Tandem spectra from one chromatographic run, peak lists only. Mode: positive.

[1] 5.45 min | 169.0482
strong (>30%): 118.922 119.010 122.953 133.023 136.932 140.953
medium (5-30%): 56.962 60.938 80.990 81.001 84.960 89.000 98.974 100.935 110.992 125.029 151.006 152.031

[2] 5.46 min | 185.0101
strong (>30%): 122.968 123.012 136.986 152.979 167.001
medium (5-30%): 56.966 102.936 105.069 106.974 107.035 109.049 120.954 121.004 121.064 136.934 139.009 167.161 168.086

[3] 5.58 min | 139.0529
strong (>30%): 56.965 74.932 95.024 100.990
medium (5-30%): 64.006 77.018 80.949 88.951 88.998 89.017 107.028 107.058 117.038 120.926 120.952 121.005 121.025 139.050

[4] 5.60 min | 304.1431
strong (>30%): 304.146
medium (5-30%): 202.011 250.890 259.013 272.915 294.978
weak (<5%): 215.022 227.889 255.067 259.031 263.910 268.901 272.032 273.984 281.911 285.920 294.882 295.023

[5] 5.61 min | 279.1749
strong (>30%): 279.174
medium (5-30%): 146.064 174.149
weak (<5%): 201.037 214.916 219.068 226.900 228.885 242.059 246.909 246.950 247.027 247.903 256.015 261.909 263.090

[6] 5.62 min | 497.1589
strong (>30%): 277.098
medium (5-30%): 233.070 388.286 497.156
weak (<5%): 177.031 259.085 278.101 382.995

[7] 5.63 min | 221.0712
strong (>30%): 129.019 139.004 157.013 157.050
medium (5-30%): 56.963 58.959 69.000 97.049 111.010 115.039 138.967 150.931 156.928 162.977 179.038 182.014 185.041 202.975

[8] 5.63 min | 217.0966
strong (>30%): 84.962 91.053 98.987 127.957 128.012 150.961 152.901 152.980 153.055 154.918 159.963 166.995 175.063 178.951 180.919 184.961 198.928 198.971

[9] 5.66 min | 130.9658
strong (>30%): 84.960 130.964
weak (<5%): 86.972 102.935 102.996 113.964

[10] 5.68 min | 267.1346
strong (>30%): 234.907 267.134
medium (5-30%): 80.949 130.156 193.087 207.080 230.954 231.901 234.827 234.947 235.065 248.938 248.967 250.858
weak (<5%): 102.130 194.018 234.880 239.146

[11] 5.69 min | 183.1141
strong (>30%): 183.113
medium (5-30%): 136.930
weak (<5%): 53.038 55.014 137.066 137.080 150.937 151.002 151.033 153.908 154.936 164.937 164.960 165.012 165.050 165.103 167.049

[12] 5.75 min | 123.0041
strong (>30%): 58.954 75.003 90.904 90.979
medium (5-30%): 60.986 64.999 77.000 92.992 93.015 95.006 97.961 100.992 104.958
weak (<5%): 119.067

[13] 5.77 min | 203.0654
strong (>30%): 56.964 122.969 152.980 166.998
medium (5-30%): 70.978 74.931 84.960 98.978 102.929 116.931 128.986 136.983 138.925 139.003 157.970 170.991 184.960 185.135

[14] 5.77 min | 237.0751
strong (>30%): 204.892 237.074
medium (5-30%): 186.998 192.933 204.921 204.960 205.047 209.006 218.982 219.123
weak (<5%): 99.042 177.038 177.959 191.037

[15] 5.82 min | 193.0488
strong (>30%): 193.048
medium (5-30%): 87.045 128.968 132.069 146.980 147.012 149.995 160.989 161.017 161.033 173.953 174.993 175.024
weak (<5%): 147.068 156.960 160.967 165.035 175.785

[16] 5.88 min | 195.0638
strong (>30%): 84.960 195.065
medium (5-30%): 70.066 98.061 108.045 111.003 112.954 116.988 119.008 130.962 131.952 133.033 136.116 147.019 162.958 163.014 167.090 177.032

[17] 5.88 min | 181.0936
strong (>30%): 116.984 134.942 144.983 145.968 149.003 152.991 163.087
medium (5-30%): 88.951 135.090 136.926 144.924 148.969 166.041

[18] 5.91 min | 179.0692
strong (>30%): 58.960 84.959 100.930 108.994 131.011 146.024
medium (5-30%): 100.998 104.994 117.029 123.067 140.986 147.002 150.913 165.050

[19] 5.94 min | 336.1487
strong (>30%): 198.146 336.149
medium (5-30%): 90.090 94.982 122.079 160.989 172.940 173.078 177.107 185.040 205.099 211.062 237.084 240.871 252.857 257.814 277.152 318.135

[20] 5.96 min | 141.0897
strong (>30%): 72.082 77.000 79.013 96.928 122.943
medium (5-30%): 58.954 76.927 78.965 85.963 94.943 108.879
weak (<5%): 79.047

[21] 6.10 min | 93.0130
strong (>30%): 93.014
medium (5-30%): 62.987 74.931 75.002 77.015 84.959 90.995
weak (<5%): 51.073 60.950 70.981 75.033 77.044 77.058 81.000 88.990

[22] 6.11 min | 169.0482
strong (>30%): 136.932 169.048
medium (5-30%): 151.038
weak (<5%): 88.997 95.008 103.013 118.917 136.885 137.023 137.056 137.175 141.103 146.014 160.068

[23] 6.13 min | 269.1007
strong (>30%): 84.960 93.072 140.142 186.826 190.939 192.939 205.070 205.916 206.892 207.113 210.110 211.094 214.942 218.936 269.103
medium (5-30%): 108.054 160.896 204.905

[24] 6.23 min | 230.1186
strong (>30%): 198.044 230.120
weak (<5%): 84.960 188.887 192.898 197.909 198.945 201.072 212.906

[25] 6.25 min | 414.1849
strong (>30%): 291.057 301.099
medium (5-30%): 110.072 161.032 187.084 188.019 190.123 198.044 225.030 264.915 265.125 313.076 324.076 334.118 346.882 349.142 357.109 377.074

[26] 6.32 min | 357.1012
strong (>30%): 321.124
medium (5-30%): 233.071 277.098
weak (<5%): 259.082

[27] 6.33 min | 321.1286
strong (>30%): 189.044 233.070 277.096 303.145 321.131
medium (5-30%): 84.959 145.018 176.020 215.060 250.908 252.938 259.086 271.936 302.878 304.142
weak (<5%): 85.064 111.042 289.066

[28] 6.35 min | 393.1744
strong (>30%): 393.174
medium (5-30%): 193.963 211.084 238.066 267.934 275.724 293.853 305.157 320.839 321.373 328.903 331.159 331.189 347.124 349.167 357.085 375.162
weak (<5%): 307.053

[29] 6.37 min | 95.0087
strong (>30%): 95.008
medium (5-30%): 62.982 77.003 92.994
weak (<5%): 60.958 67.052

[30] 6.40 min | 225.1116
strong (>30%): 225.112
medium (5-30%): 53.978 82.999 179.929 183.155 192.943 192.995 193.044 206.965
weak (<5%): 83.032 86.866 167.931 178.913 189.013 193.015 193.967 207.009

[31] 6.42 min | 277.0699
strong (>30%): 69.033 84.958 109.053 127.003 168.981 195.986 198.976 209.129 214.898 244.869 246.913 277.071
medium (5-30%): 172.938 187.036 198.937 212.870 215.085 244.888

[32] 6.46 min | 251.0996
strong (>30%): 98.097 134.094 152.033 177.101 186.827 204.100 206.080 206.922 213.003 214.943 219.038
medium (5-30%): 82.035 88.949 102.999 187.881 200.860 200.924 201.931

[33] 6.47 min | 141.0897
strong (>30%): 55.059 76.927 76.997 79.014 109.021
medium (5-30%): 55.074 64.937 74.930 78.983 80.948 90.905 134.026
weak (<5%): 76.949 90.932

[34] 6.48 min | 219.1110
strong (>30%): 83.084 84.959 88.954 113.011 119.008 136.932 137.070 147.095 173.110 177.053 186.955 201.105
medium (5-30%): 152.980 162.129 175.025 183.007 183.060 219.112

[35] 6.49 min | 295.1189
strong (>30%): 162.042 295.118
medium (5-30%): 81.034 81.068 88.021 111.005 124.995 139.087 168.095 177.051 191.025 191.052 207.097 226.958 235.094 256.276 258.876 259.066

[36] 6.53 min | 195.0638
strong (>30%): 195.063
medium (5-30%): 84.958 139.036 162.936 162.988
weak (<5%): 68.981 70.064 116.931 130.966 132.890 148.959 151.003 170.032 176.948 177.031 177.056 177.086 189.186

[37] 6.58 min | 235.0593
strong (>30%): 235.060
medium (5-30%): 188.971 189.043 193.055 198.938 209.973 227.028
weak (<5%): 170.917 189.004 192.016 212.171 217.038

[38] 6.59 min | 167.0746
strong (>30%): 84.959 88.954 120.954 121.077 122.083 149.071
medium (5-30%): 102.933 103.007 104.946 104.955 106.975 108.068 117.031 121.009 135.021 148.960 149.022 149.953

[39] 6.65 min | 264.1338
strong (>30%): 264.132
medium (5-30%): 130.125 233.077 245.962 246.058 246.101 246.939
weak (<5%): 80.048 140.063 200.949 219.014 228.110 229.205 229.235 232.879 233.050 234.016 245.983

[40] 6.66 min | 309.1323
strong (>30%): 309.135
medium (5-30%): 81.031 96.083 177.054 202.043 207.102 221.114 222.921 226.876 231.062 233.109 240.968 247.133 249.973 264.061 273.917
weak (<5%): 241.886 250.951

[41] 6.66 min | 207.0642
strong (>30%): 207.065
medium (5-30%): 111.995 141.023 174.921 174.975 174.992 175.027 189.000 198.912
weak (<5%): 134.965 141.051 158.993 179.072 183.778 184.957 190.951 202.871

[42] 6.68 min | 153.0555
strong (>30%): 88.951 104.958 109.076 122.971 135.093 153.055
medium (5-30%): 60.986 69.072 71.062 84.958 90.989 102.995 105.009 109.100 120.068 120.954 121.006 136.097

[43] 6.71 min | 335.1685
strong (>30%): 303.142 335.171
medium (5-30%): 270.967
weak (<5%): 100.108 116.069 163.038 206.047 262.105 285.896 316.860

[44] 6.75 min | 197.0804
strong (>30%): 70.062 72.079 94.067 109.029 124.989 146.936 146.961 147.004 148.042 163.039 179.119
medium (5-30%): 79.053 105.070 154.119 155.079 166.997 178.882 185.017

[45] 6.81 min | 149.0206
strong (>30%): 84.960 116.987
medium (5-30%): 149.023
weak (<5%): 121.008

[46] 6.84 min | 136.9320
strong (>30%): 136.932
medium (5-30%): 103.005 104.934 118.919 119.011 123.040
weak (<5%): 88.951 90.946 101.005 105.013 106.941 106.958 119.083 134.941

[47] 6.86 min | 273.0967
strong (>30%): 273.095
medium (5-30%): 101.061 113.986 137.023 143.106 156.173 169.017 179.035 182.975 190.853 197.907 202.152 213.063 213.124 223.028 236.907 238.079 241.040

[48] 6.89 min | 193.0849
strong (>30%): 84.960 95.087 131.022
medium (5-30%): 68.999 70.981 79.983 103.013 118.955 120.080 126.966 128.969 129.053 132.975 134.955 146.955 147.070 147.918 175.002

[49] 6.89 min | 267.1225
strong (>30%): 123.041 125.057 175.886 179.105 209.079 216.903 216.944 222.163 267.120
medium (5-30%): 81.032 136.930 160.078 190.944 193.096 202.801 216.996 220.878 223.848

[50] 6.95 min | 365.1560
strong (>30%): 365.157
medium (5-30%): 189.043 233.072 259.088 277.096 321.124
weak (<5%): 137.069 145.017 213.042 264.873 264.943 285.098 286.969 292.892 301.934 310.950 338.394 347.167

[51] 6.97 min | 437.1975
strong (>30%): 375.181 437.200
medium (5-30%): 163.019 220.089 349.183 391.147 419.191
weak (<5%): 173.164 185.162 275.090 328.992 332.096 333.014 350.188 369.013 382.033 393.190 405.146

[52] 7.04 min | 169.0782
strong (>30%): 169.078
medium (5-30%): 80.993 81.072 95.087 109.067 118.921 119.011 133.026 136.932
weak (<5%): 56.966 69.036 84.957 90.948 106.942 123.079 126.053 131.959 136.955

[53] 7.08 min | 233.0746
strong (>30%): 70.981 129.022 187.065 233.071
medium (5-30%): 84.958 96.998 99.000 99.010 127.007 136.933 141.019 144.012 147.092 150.970 163.053 170.929 185.052 214.945

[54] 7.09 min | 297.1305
strong (>30%): 84.960 279.042 297.130
medium (5-30%): 86.959 112.083 139.005 176.016 199.023 219.109 225.062 232.952 235.129 242.995 251.004 265.059 265.079 279.078 279.107

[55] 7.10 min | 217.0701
strong (>30%): 95.051 107.033 109.031 109.052 129.004 137.020 138.927 190.047
medium (5-30%): 109.085 127.002 166.998 170.939 199.926

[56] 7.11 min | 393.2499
strong (>30%): 393.250
medium (5-30%): 195.089
weak (<5%): 180.112 199.029 199.980 200.089 218.999 222.117 229.059 259.052 263.137 265.974 275.053 288.972 315.031 349.183 357.930 384.170

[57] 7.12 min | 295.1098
strong (>30%): 219.074 263.064
medium (5-30%): 84.960 207.098 235.067 249.011 251.024
weak (<5%): 69.033 144.986 148.075 195.088 216.996 250.003

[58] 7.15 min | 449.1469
strong (>30%): 255.068
medium (5-30%): 237.057 255.032 449.152
weak (<5%): 195.087 273.077

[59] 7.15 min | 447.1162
strong (>30%): 253.035
medium (5-30%): 84.959 195.090 220.860 234.949 251.957 279.043 419.127 447.112
weak (<5%): 61.028 99.977 192.940 247.012 252.913 252.942 253.087 254.034 415.118

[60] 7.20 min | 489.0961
strong (>30%): 251.025 295.014
medium (5-30%): 193.075 195.090 263.065 267.019 268.085 276.978 291.060 297.075 363.984 394.955 395.722
weak (<5%): 276.885 335.091 438.914 454.142 459.137

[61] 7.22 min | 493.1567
strong (>30%): 299.075
medium (5-30%): 193.017 195.088 220.881 221.080 239.025 244.960 253.037 255.071 262.965 266.060 266.891 280.934 281.070 447.054 452.209 457.059 493.158

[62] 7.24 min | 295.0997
strong (>30%): 219.074 263.063
medium (5-30%): 84.960 217.059 249.008 251.025
weak (<5%): 204.102 212.945 217.015 226.963 231.032 263.005 265.109 280.042

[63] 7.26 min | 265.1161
strong (>30%): 265.116
medium (5-30%): 232.936 233.066
weak (<5%): 59.008 105.069 177.055 177.070 200.964 211.058 229.005 232.997 233.032

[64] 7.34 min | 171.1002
strong (>30%): 121.008 122.970
medium (5-30%): 74.931 90.993 93.072 105.009 120.950 135.021 138.923 139.016 152.977
weak (<5%): 116.928 125.100 131.048

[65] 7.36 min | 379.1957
strong (>30%): 347.169 379.196
medium (5-30%): 93.069 112.989 167.010 167.037 195.093 204.886 207.060 221.098 243.045 284.775 303.051 333.097 349.154 358.435 361.200 369.913

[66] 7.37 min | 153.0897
strong (>30%): 88.952 93.013 120.953
medium (5-30%): 84.958 90.994 95.009 104.960 105.012 109.073 121.006 121.063 121.941 122.970 125.099 135.022 138.079 139.008

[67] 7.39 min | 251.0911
strong (>30%): 81.031 200.964 217.016 251.088
medium (5-30%): 55.054 56.965 76.927 83.051 84.960 146.058 152.978 182.924 189.052 189.090 205.014 205.039 214.908 214.944

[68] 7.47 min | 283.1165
strong (>30%): 182.952 209.080 232.953
medium (5-30%): 53.037 84.959 105.109 121.952 153.086 169.100 177.091 179.001 195.102 205.021 215.934 219.015 221.055 223.053 256.910

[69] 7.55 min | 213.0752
strong (>30%): 213.076
medium (5-30%): 115.008 153.090 180.950 181.024 194.909 203.965
weak (<5%): 177.093 180.925 181.133 181.207 188.017 194.936 194.965 194.991 195.076

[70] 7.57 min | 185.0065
strong (>30%): 185.009
medium (5-30%): 125.061 136.930 152.943 152.981 153.037 166.966 166.998 167.047 168.913 168.933
weak (<5%): 148.071 169.000 170.992

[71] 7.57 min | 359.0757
strong (>30%): 359.075
medium (5-30%): 57.032 57.070 86.094 145.026 166.154 183.063 183.146 198.078 199.941 222.981 250.011 260.932 269.107 280.889 305.066 331.324 341.126

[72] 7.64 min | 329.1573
strong (>30%): 73.085 98.977 104.080 108.998 123.046 138.064 145.104 183.061 184.062 197.080 199.078 199.980 241.104 247.103 265.103 273.105 287.163 311.101

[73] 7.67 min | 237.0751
strong (>30%): 81.033 204.882 219.095
medium (5-30%): 83.020 109.010 136.931 138.974 140.984 144.932 147.065 148.955 157.054 168.991 175.003 176.962 189.085 192.942 199.936

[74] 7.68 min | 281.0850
strong (>30%): 109.101 216.941 248.903 248.969 251.056
medium (5-30%): 155.988 164.928 183.046 219.110 219.131 220.869 230.958 248.929 262.923 262.980 263.055 263.073 265.061

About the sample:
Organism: Mus musculus
MS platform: 6545 Q-TOF LC/MS
Extract: chloroform-methanol-water (1:3:1)
Material: bronchoalveolar lavage fluid
Health: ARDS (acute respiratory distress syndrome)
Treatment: IL-10 engineered extracellular vesicles
Latitude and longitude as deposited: 40.00 N, 83.02 W
Project: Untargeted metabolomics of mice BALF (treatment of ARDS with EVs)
